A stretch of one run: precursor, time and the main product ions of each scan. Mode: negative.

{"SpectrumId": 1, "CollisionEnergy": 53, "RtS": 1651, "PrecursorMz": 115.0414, "peaks": {"58.0003": 75, "64.4061": 86, "66.2208": 100, "69.4778": 79, "84.9948": 97}}

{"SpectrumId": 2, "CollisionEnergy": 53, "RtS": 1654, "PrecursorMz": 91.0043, "peaks": {"50.9763": 100, "53.0248": 95, "59.0774": 96}}

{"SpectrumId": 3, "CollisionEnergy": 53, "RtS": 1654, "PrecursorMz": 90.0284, "peaks": {"66.0293": 7, "90.0285": 100}}

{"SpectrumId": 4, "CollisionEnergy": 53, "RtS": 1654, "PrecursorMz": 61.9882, "peaks": {"61.9883": 100}}

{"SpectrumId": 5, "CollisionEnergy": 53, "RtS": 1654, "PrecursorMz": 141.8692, "peaks": {"52.2207": 67, "55.7273": 63, "88.8636": 73, "101.0588": 100, "119.6651": 84, "133.2214": 90}}

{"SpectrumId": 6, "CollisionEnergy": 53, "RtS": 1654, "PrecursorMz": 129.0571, "peaks": {"59.0409": 80, "70.9146": 87, "75.9252": 88, "84.9438": 100}}

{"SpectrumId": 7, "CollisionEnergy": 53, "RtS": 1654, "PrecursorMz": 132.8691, "peaks": {"50.3654": 16, "59.7861": 17, "60.3425": 17, "62.2042": 16, "68.7150": 15, "69.7443": 15, "71.6695": 16, "122.8243": 18, "129.6867": 18, "132.8695": 100}}

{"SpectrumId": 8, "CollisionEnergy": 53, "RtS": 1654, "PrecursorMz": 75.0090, "peaks": {"51.3855": 12, "73.1971": 17, "75.0091": 100}}

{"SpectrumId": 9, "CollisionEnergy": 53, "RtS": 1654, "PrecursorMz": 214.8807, "peaks": {"61.9884": 36, "89.1022": 25, "91.9749": 29, "122.8953": 100, "186.8988": 28}}

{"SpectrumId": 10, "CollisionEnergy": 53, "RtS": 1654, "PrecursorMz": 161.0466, "peaks": {"68.9643": 87, "104.8870": 90, "122.0920": 100}}

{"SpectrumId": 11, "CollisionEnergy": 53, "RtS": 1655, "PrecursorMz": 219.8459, "peaks": {"80.9763": 28, "118.8932": 28, "184.8782": 39, "219.8467": 100}}

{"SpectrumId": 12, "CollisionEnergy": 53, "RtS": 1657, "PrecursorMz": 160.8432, "peaks": {"51.4250": 3, "66.7467": 3, "70.3392": 3, "91.9744": 3, "125.3781": 3, "144.6008": 4, "160.8433": 100}}

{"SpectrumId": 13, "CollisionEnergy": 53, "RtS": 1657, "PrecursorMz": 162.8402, "peaks": {"74.0187": 3, "98.8958": 4, "111.0898": 4, "133.9359": 4, "134.1691": 3, "162.8402": 100}}

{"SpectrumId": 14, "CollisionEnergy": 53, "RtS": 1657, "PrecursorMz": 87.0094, "peaks": {"59.7695": 79, "63.5887": 61, "87.0092": 100}}

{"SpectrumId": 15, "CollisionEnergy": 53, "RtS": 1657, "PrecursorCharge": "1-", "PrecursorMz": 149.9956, "peaks": {"50.6649": 60, "52.4802": 59, "78.9770": 71, "93.2024": 76, "94.1246": 67, "102.2083": 71, "149.9959": 100}}

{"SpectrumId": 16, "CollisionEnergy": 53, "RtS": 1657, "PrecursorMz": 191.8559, "peaks": {"61.9881": 100, "83.0075": 51, "116.0082": 48, "145.8630": 88, "162.9961": 57, "163.8734": 69}}

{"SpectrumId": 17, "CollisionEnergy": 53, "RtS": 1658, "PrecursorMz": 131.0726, "peaks": {"85.0662": 100, "85.0771": 65, "93.0069": 62, "131.0724": 72}}

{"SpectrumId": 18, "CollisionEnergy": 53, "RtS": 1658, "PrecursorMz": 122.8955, "peaks": {"52.4113": 63, "52.6817": 78, "54.5474": 69, "58.0168": 100, "60.6764": 74, "67.7741": 87, "68.9442": 69, "80.8281": 84}}

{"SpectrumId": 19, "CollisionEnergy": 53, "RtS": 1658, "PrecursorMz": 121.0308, "peaks": {"61.4988": 26, "68.6254": 27, "68.6808": 30, "80.1623": 27, "80.1669": 31, "85.9916": 26, "88.8843": 27, "121.0311": 100}}

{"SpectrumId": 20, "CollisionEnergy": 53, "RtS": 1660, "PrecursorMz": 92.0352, "peaks": {"52.3938": 12, "54.5060": 10, "55.8197": 11, "62.7163": 10, "82.2785": 14, "85.1090": 12, "90.5118": 11, "92.0352": 100}}

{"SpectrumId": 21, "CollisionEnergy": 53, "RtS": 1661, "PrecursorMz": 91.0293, "peaks": {"51.0634": 78, "79.0174": 75, "82.1579": 75, "84.7913": 90, "91.0298": 100}}

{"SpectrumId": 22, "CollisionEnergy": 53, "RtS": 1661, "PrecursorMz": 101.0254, "peaks": {"56.9816": 77, "57.5223": 74, "65.2661": 89, "71.8844": 100, "83.2617": 77}}

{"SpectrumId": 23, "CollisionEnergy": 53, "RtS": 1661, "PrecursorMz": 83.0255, "peaks": {"74.1589": 45, "83.0258": 100}}

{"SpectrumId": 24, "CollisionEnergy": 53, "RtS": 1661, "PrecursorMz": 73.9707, "peaks": {"51.5839": 82, "52.4350": 87, "56.1592": 83, "56.4139": 100}}

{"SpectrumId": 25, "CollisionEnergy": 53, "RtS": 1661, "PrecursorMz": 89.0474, "peaks": {"71.0140": 100, "87.0093": 70}}

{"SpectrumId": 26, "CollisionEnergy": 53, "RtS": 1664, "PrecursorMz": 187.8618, "peaks": {"50.9910": 6, "61.9883": 100, "141.8693": 90, "159.8796": 66, "187.8613": 12}}

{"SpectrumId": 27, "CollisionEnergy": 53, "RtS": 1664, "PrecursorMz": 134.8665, "peaks": {"57.1819": 19, "58.1816": 17, "64.9987": 23, "65.7190": 19, "67.6287": 20, "90.7232": 24, "134.8668": 100}}

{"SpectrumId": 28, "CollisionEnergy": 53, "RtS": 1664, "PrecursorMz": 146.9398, "peaks": {"61.9883": 100, "74.0429": 4, "89.0250": 8, "124.9761": 4, "126.0545": 4, "126.8989": 6}}

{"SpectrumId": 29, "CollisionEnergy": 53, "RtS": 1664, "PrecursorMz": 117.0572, "peaks": {"72.9026": 25, "99.9208": 31, "99.9269": 100}}

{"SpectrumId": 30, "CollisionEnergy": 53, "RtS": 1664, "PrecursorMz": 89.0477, "peaks": {"71.0139": 100, "87.0096": 72}}

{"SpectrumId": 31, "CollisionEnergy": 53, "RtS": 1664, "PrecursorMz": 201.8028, "peaks": {"53.0710": 63, "91.9744": 100, "101.1381": 73, "139.0440": 70, "160.1470": 82, "178.9780": 84}}

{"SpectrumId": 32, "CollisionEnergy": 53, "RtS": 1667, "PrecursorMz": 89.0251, "peaks": {"71.0139": 3, "87.0093": 2, "89.0251": 100}}

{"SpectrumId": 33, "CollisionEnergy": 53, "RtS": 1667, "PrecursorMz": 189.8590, "peaks": {"61.0377": 6, "61.9883": 100, "143.8665": 93, "161.8771": 55, "189.8586": 11}}

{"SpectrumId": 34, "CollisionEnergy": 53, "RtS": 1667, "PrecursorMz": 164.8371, "peaks": {"52.1564": 9, "62.0634": 10, "65.3001": 9, "106.4119": 13, "140.6055": 12, "164.8370": 100}}

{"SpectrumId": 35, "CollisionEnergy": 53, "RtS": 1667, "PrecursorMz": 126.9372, "peaks": {"57.8668": 68, "62.9383": 73, "82.9464": 100, "98.0111": 84}}

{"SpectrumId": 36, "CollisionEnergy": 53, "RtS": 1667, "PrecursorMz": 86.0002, "peaks": {"56.4292": 26, "59.6532": 26, "61.3267": 26, "64.0602": 26, "64.5154": 25, "86.0005": 100}}

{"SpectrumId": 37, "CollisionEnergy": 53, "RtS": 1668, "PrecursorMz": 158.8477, "peaks": {"54.1287": 70, "54.5282": 72, "60.2674": 69, "67.7461": 76, "86.1560": 78, "90.5871": 77, "92.3768": 100}}

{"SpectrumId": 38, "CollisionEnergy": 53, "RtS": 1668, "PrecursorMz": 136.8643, "peaks": {"85.0093": 46, "93.0353": 100, "116.9642": 45, "136.8641": 96}}

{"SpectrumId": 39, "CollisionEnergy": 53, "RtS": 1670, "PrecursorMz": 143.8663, "peaks": {"95.4388": 73, "98.2140": 100, "135.3073": 79}}

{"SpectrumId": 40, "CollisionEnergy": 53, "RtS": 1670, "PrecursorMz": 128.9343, "peaks": {"52.0250": 95, "79.0973": 100, "91.9726": 97, "108.9536": 90}}

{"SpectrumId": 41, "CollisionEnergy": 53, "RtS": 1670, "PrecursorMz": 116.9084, "peaks": {"73.0297": 28, "85.9167": 28, "99.9269": 100}}

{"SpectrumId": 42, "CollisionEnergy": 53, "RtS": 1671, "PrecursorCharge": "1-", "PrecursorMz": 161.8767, "peaks": {"54.9554": 24, "135.1734": 31, "143.8665": 100, "161.8777": 36}}

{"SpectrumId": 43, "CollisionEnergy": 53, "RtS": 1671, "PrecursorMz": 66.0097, "peaks": {"50.8809": 5, "51.3572": 5, "58.5104": 4, "58.7168": 5, "59.7491": 6, "63.6533": 4, "66.0098": 100}}

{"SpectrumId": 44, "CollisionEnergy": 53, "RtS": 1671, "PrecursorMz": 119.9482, "peaks": {"61.4964": 15, "61.9884": 100, "62.6023": 17, "112.6540": 17}}

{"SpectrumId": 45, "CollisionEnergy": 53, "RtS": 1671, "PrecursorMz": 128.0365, "peaks": {"51.0917": 46, "51.6116": 43, "53.9273": 44, "67.5920": 49, "103.7038": 52, "128.0371": 100}}

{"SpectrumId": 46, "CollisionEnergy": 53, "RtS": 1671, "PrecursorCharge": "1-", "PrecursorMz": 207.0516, "peaks": {"50.2510": 82, "60.2289": 77, "71.9903": 90, "86.0053": 97, "121.1389": 95, "168.7856": 100}}

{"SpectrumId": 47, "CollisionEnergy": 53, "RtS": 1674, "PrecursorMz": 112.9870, "peaks": {"68.9208": 20, "68.9958": 100, "76.8048": 23, "81.6567": 17, "91.9744": 25, "100.4534": 21}}

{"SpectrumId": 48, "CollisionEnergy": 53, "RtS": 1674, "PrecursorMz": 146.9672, "peaks": {"54.3944": 4, "59.2610": 5, "61.6059": 5, "61.9883": 100, "83.8667": 5, "100.7382": 4, "103.5136": 5, "133.6014": 5}}

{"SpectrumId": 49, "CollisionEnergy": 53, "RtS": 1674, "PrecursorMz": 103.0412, "peaks": {"57.0346": 76, "69.9530": 98, "77.9506": 79, "91.9731": 100, "103.0411": 88}}

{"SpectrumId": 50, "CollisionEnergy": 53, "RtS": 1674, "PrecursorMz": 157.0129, "peaks": {"51.3271": 21, "53.2008": 20, "86.7520": 25, "89.0251": 100, "91.9726": 23, "115.4533": 25}}

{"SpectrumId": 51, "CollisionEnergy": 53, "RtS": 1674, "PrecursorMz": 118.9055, "peaks": {"52.1465": 76, "74.3719": 100, "90.4376": 69, "100.0335": 79, "100.1576": 71, "100.4511": 68, "111.4047": 73}}

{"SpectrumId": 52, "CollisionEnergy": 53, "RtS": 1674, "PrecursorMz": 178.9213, "peaks": {"57.9754": 100, "70.3755": 51, "70.8733": 40, "85.2149": 48, "93.3973": 55, "123.4722": 50, "144.8519": 53, "150.1492": 55, "163.4026": 51}}

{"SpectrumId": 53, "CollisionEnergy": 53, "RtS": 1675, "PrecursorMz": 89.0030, "peaks": {"71.0140": 100, "87.0091": 58}}

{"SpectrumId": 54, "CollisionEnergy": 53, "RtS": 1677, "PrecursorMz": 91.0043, "peaks": {"54.4408": 97, "66.6719": 100}}

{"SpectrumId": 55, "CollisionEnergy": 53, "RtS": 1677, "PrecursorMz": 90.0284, "peaks": {"51.7547": 6, "58.6610": 6, "65.9567": 8, "72.6754": 8, "80.1092": 7, "90.0285": 100}}

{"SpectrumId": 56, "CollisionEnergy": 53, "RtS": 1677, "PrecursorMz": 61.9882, "peaks": {"61.9884": 100}}

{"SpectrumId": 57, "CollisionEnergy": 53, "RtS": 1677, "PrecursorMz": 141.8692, "peaks": {"50.9974": 81, "51.8571": 84, "68.8514": 84, "85.8360": 93, "99.9584": 100, "141.8697": 98}}

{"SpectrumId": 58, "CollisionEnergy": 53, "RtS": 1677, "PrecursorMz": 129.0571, "peaks": {"56.9046": 72, "84.9436": 100, "122.0321": 95, "126.9225": 90}}

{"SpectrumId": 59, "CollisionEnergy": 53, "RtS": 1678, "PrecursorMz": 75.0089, "peaks": {"54.8290": 24, "59.9571": 20, "66.7036": 25, "69.6154": 27, "75.0090": 100}}

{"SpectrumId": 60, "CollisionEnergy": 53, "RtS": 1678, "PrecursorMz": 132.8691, "peaks": {"105.9046": 24, "117.8565": 24, "127.0658": 26, "132.8691": 100}}

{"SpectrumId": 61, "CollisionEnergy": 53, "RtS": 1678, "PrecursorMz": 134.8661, "peaks": {"51.3212": 27, "54.4710": 24, "58.1601": 24, "69.6527": 26, "74.1826": 28, "78.3989": 25, "85.9969": 31, "107.0255": 38, "109.2550": 28, "134.8667": 100}}

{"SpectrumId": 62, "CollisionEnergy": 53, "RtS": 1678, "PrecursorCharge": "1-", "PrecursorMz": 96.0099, "peaks": {"50.0033": 100, "51.8471": 50, "66.6397": 53, "75.2901": 52, "79.1613": 64, "83.0328": 58, "85.9077": 62}}

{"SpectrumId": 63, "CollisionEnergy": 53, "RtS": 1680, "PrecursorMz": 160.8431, "peaks": {"56.4509": 9, "73.6566": 10, "80.0543": 11, "85.7797": 11, "98.0210": 10, "113.5005": 11, "160.8434": 100}}

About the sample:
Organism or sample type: Rattus norvegicus
Acquired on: Thermo Q Exactive Orbitrap
Run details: health: chronic social isolation (depression model); time: 3 weeks treatment; material: serum; dose: 15 mg/kg/day; treatment: fluoxetine; group: Chronic social isolation
Dataset: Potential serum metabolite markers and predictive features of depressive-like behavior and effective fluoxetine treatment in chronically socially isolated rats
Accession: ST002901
